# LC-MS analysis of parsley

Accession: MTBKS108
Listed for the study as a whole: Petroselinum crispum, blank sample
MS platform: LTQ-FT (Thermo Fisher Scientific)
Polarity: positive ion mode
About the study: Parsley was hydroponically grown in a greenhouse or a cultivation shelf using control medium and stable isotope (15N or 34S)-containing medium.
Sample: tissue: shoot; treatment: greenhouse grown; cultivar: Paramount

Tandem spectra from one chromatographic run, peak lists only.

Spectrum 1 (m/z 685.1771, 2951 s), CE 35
>33% at m/z 301.1111	302.0916	303.1368	304.1620	552.1114	553.1089.
8-33% at m/z 286.0894	288.1070	305.1421	509.3631	550.4003	551.2054	599.1804.
<8% at m/z 260.2624	287.1305	288.9617	465.1921	466.2369	467.1541	507.1371	522.9128	549.4548	596.9147	598.2234	641.3161	666.4566.

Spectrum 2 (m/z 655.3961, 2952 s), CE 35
>33% at m/z 619.9899.
8-33% at m/z 236.9670	618.3228.
<8% at m/z 191.9329	192.9624	194.0047	235.1223	236.1382	237.9438	271.1240	272.0292	273.1591	279.2558	281.0619	282.1108	369.0897	410.8701	413.0167	500.1229	520.9898	523.1653	577.6763.

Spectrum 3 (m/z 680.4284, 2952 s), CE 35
>33% at m/z 301.0634	549.1246.
<8% at m/z 258.2289	279.3242	286.1683	433.1951	463.2331	519.4771	531.3174.

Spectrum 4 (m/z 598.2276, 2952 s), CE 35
>33% at m/z 434.2528.
8-33% at m/z 252.0246	257.0284	270.2267	303.2764	416.4620	452.1832	469.1246	506.3392.
<8% at m/z 210.2649	211.0547	229.1978	283.1104	291.3359	436.3896	477.7669	580.5566.

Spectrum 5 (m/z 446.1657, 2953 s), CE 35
>33% at m/z 181.0733	204.9959	247.0792	289.1102	392.9690.
8-33% at m/z 145.0475	153.0168	189.0485	222.9865	231.1042	247.9880	266.0026	271.0185	375.0550	428.4641	429.1672.
<8% at m/z 173.0489	191.1232	193.2449	212.0846	229.9763	411.0067	436.8869.

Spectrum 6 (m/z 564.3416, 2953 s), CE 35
>33% at m/z 190.9620	234.9910	279.1200	367.2605	411.0879	528.9655.
8-33% at m/z 172.1333	237.9984	294.3183	301.1664	316.0930	353.2962	366.3481	386.2292	405.2043.
<8% at m/z 522.4217	555.3862.

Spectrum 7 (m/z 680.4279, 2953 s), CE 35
>33% at m/z 301.0786	549.0585.
8-33% at m/z 647.2838.
<8% at m/z 286.0392	432.9564	463.0223	490.2217	505.1964	508.3029	522.3591	595.1511	661.3329.

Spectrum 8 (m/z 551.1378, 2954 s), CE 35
>33% at m/z 302.2812	303.0981.
8-33% at m/z 301.0530	345.1443	465.1384	515.1320	533.0981.
<8% at m/z 327.0840	369.1395	411.2398	463.0031	463.9418	496.9290	507.1542.

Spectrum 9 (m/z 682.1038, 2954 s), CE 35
>33% at m/z 301.1048	549.0674.
8-33% at m/z 286.0690	302.1428	550.1149.
<8% at m/z 463.0598	505.0751	595.0217.

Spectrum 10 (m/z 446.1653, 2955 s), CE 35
>33% at m/z 181.0081	205.0029	247.0295	289.1150	392.9431.
8-33% at m/z 188.9918	223.0332	231.0490	248.0300	266.0471	271.0818	375.1573	428.4742	429.2619.
<8% at m/z 149.0140	153.0293	173.0582	177.0384	306.9832	411.0727.

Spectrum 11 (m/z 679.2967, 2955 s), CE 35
>33% at m/z 326.3163	522.4578	629.1574	643.2147	647.0206	649.6400.
8-33% at m/z 313.3035	440.3963	601.3428	611.2491	619.5829.

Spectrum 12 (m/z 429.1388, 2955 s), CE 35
>33% at m/z 410.8893.
8-33% at m/z 215.1094	277.1042	347.1610	414.3310	420.9813.
<8% at m/z 181.1039	209.0924	275.2276	351.3467	362.3997	368.7078	376.3069	385.3901	387.2720	392.8780	411.7642.

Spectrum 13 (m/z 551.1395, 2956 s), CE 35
>33% at m/z 303.0899.
8-33% at m/z 301.1374	302.2532	345.2018	465.1666	533.0771.
<8% at m/z 327.2162	369.2144	411.1970	464.1520	507.0578	515.1766.

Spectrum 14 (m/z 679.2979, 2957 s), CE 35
>33% at m/z 647.2772.
8-33% at m/z 490.2573	508.2592	522.2722	629.3127.
<8% at m/z 324.9688	369.1945	383.1192	401.1653	434.0143	446.1118	547.2031	611.2977	643.3311	661.4502.

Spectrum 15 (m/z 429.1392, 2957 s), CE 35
>33% at m/z 204.9449	325.2892	411.2076.
8-33% at m/z 138.9918	164.0314	185.0066	190.9044	238.9804	242.1803	257.2579	267.2485	271.1288	281.3477	336.2513	383.3668	385.4012	402.2990	410.2678.

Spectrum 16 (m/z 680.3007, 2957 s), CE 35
>33% at m/z 523.3813.
8-33% at m/z 456.1885.

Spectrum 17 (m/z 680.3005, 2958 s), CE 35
>33% at m/z 301.1348	491.3026.
8-33% at m/z 273.0378	549.0723	619.5707.

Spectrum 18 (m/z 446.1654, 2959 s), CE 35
>33% at m/z 181.0026	181.9901	204.9863	206.1224	248.0520	290.2101	393.9544.
8-33% at m/z 188.9263	247.0163	266.0847	267.0391	272.1658	289.0983	375.9750	412.0063	429.3525	430.0347.
<8% at m/z 145.9610	153.0315	154.0166	174.0469	189.9648	194.0724	224.0927	230.8119	249.1181	393.3343	411.3861.

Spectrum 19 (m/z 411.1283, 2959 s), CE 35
>33% at m/z 261.0958.
8-33% at m/z 246.9899	392.2117	393.1244.
<8% at m/z 204.8257	216.2376	275.2276	383.4431	397.1787	398.9800.

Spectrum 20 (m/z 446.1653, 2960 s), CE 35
>33% at m/z 181.0120	182.0457	204.9909	206.0909	248.0615	290.1255	394.0831.
8-33% at m/z 247.0990	249.0460	272.1824	289.2510	376.1409	393.4147	411.7785	429.9481.
<8% at m/z 146.0669	149.1702	173.0688	188.9989	190.0390	231.0173	232.1311	262.0239	266.0045	266.9977	271.1422	308.2030	429.2065.

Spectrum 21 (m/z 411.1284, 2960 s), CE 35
>33% at m/z 261.0681.
8-33% at m/z 393.0274.
<8% at m/z 258.8992	274.7676	287.0608	289.1616	307.3818	327.2290	339.7954	364.3784	368.9865	375.0031.

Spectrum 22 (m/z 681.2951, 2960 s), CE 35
>33% at m/z 301.0664	549.0916.
8-33% at m/z 286.1227.
<8% at m/z 463.0881	505.1837	595.1806.

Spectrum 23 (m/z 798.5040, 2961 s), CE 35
>33% at m/z 780.7783	781.4117.
<8% at m/z 265.0311	309.0881	353.1995	397.1997	485.1382	499.0335	649.1288.

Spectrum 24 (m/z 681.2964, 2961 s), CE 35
>33% at m/z 301.1169	549.1348.
8-33% at m/z 286.0404.
<8% at m/z 258.0872	463.0359	505.1457	595.1254.

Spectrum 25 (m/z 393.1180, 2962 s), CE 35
>33% at m/z 289.1494.
8-33% at m/z 217.1575	243.0558	245.1288	271.0200	307.2174	375.0469.
<8% at m/z 185.0542	332.9773	335.2303	356.9583	365.2359	377.7276.

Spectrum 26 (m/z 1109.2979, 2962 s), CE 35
>33% at m/z 1065.8324	1091.5839.

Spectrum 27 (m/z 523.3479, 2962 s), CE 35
>33% at m/z 401.4128	491.3179	505.2589.
8-33% at m/z 164.9890	171.1321	292.2991	307.3271	332.9312	338.0667	338.7625	355.9794	361.0886	373.0232	383.0882	424.0753	442.2532	447.1714	448.9594	496.8145	506.2740.
<8% at m/z 289.3365	370.1708	374.2472	391.2448	463.2918	464.1387	478.8547	487.6836.

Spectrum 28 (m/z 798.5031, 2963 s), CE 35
>33% at m/z 781.1431.
<8% at m/z 265.2136	353.0956	441.1726	485.2115	693.2993.

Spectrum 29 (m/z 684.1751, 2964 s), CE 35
>33% at m/z 301.1787	302.1457	303.1319	304.1959	551.1167	552.1835.
8-33% at m/z 286.0726	287.0743	549.1138	550.2207	598.1683.
<8% at m/z 288.1522	464.0659	465.1107	466.2200	507.1982	597.1284.

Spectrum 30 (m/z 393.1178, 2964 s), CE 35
>33% at m/z 271.1318	289.1520.
8-33% at m/z 243.1273	307.0599	375.0509.
<8% at m/z 173.0233	217.1371	219.0654	229.1721	232.9997	239.0851	245.0572	259.2040	347.1917	357.1722.

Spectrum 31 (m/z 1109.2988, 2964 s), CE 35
>33% at m/z 977.7578.
8-33% at m/z 446.9501	477.9769	854.2156	855.0178.

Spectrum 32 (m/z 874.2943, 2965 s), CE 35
>33% at m/z 494.1611	535.7266	580.2982	676.5544	696.1523	710.3345	712.1210	718.4726	784.0588	855.9764.
8-33% at m/z 258.3099	332.2497	453.1669	492.1556	500.4619	518.4184	610.9258	691.6013	698.2767	712.7609	811.9311.

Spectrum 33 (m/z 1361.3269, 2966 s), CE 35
>33% at m/z 1198.6810	1343.2778.

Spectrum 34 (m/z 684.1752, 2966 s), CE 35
>33% at m/z 301.1043	302.0705	303.1141	304.1382	551.1688	552.1461.
8-33% at m/z 286.1471	287.0588	550.1290	598.0652.
<8% at m/z 288.0391	464.0947	465.2801	466.1630	508.2839	549.2554	640.1793	666.0065.

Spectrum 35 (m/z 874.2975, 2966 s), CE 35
>33% at m/z 433.1162	448.0596	496.9036	535.3905	536.2681	637.4312	694.2243	698.4386	706.4667	711.8444	712.4846	807.7900	830.4419	856.4438.
8-33% at m/z 334.3741	691.5394	794.6763.

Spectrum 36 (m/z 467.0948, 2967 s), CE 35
>33% at m/z 423.1068.
8-33% at m/z 382.3053	449.4678.
<8% at m/z 302.2955.

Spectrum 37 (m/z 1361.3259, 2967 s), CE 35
>33% at m/z 736.0746	1019.8501	1038.5072	1330.3573	1344.7888.

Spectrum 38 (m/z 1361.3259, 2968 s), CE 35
>33% at m/z 682.2003	897.1799	1230.6143	1273.5889.
8-33% at m/z 549.9541.

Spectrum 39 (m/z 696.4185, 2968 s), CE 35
>33% at m/z 661.0681.
8-33% at m/z 234.9843	278.8595	322.9893	367.0817	410.9724	455.0451	543.0588	660.4169.
<8% at m/z 499.0524	659.6265	677.6918	678.4654.

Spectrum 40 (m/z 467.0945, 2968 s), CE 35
>33% at m/z 423.1869.
8-33% at m/z 381.3773	382.1489	431.0728	449.4130	457.7168.
<8% at m/z 241.2346	273.1126	276.3278	299.2224	301.2176	305.0695	320.9993	393.6801	407.0967	435.4456	439.0136	447.9240.

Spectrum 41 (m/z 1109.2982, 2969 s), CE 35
>33% at m/z 560.3312	712.4169	947.5074	1073.9885	1092.1484.
8-33% at m/z 786.1990	834.5917	977.9712.

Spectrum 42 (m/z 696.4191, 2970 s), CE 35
>33% at m/z 660.9420.
8-33% at m/z 234.9783	278.8964	322.8642	366.9898	411.0132.
<8% at m/z 455.0461	498.9832	542.7828	575.0862.

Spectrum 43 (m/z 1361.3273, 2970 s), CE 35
>33% at m/z 714.6427	841.1619	896.2335	917.6261	1176.3783	1200.4285.

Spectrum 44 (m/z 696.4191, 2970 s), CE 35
>33% at m/z 661.0303	662.1503.
8-33% at m/z 234.9798	278.9107	317.0964	322.8994	367.0594	411.0804	454.9073.
<8% at m/z 236.1673	280.1919	499.1913	543.1716	565.1799	619.0399.

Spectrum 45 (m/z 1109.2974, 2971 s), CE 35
>33% at m/z 1092.5282.
8-33% at m/z 786.1465	947.8523	977.5410	981.3878	993.3406	1064.5673.
<8% at m/z 1074.5461.

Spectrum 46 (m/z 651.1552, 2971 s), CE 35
>33% at m/z 271.0881	519.0669.
<8% at m/z 433.1362	475.1933	565.1003.

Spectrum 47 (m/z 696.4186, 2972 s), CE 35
>33% at m/z 661.1054	662.0496.
8-33% at m/z 234.9552	278.9586	317.2056	322.8597	366.9188	411.1313	454.9097	543.0013	660.4236.
<8% at m/z 236.1002	280.1238	412.0935	499.1185	565.1201	575.0735	619.0816.

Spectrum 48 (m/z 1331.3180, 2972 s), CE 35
>33% at m/z 1183.4287.

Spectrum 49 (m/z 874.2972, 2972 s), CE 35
>33% at m/z 663.2799	694.9183	713.2852	721.1679	843.2889	857.4650.
8-33% at m/z 313.3440	437.0980	487.2228	573.1517	606.3800	658.6451	694.3062	742.1909	785.3853	803.2042	813.6844	830.1285	831.2501.

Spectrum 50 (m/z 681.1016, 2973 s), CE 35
>33% at m/z 301.1096	549.0579.
8-33% at m/z 286.0159	648.1807.
<8% at m/z 463.1600	595.0598.

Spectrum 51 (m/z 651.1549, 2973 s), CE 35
>33% at m/z 271.0674	272.0750	519.1032	520.0933.
8-33% at m/z 566.0635.
<8% at m/z 433.0813	434.2377	476.2346	565.1145.
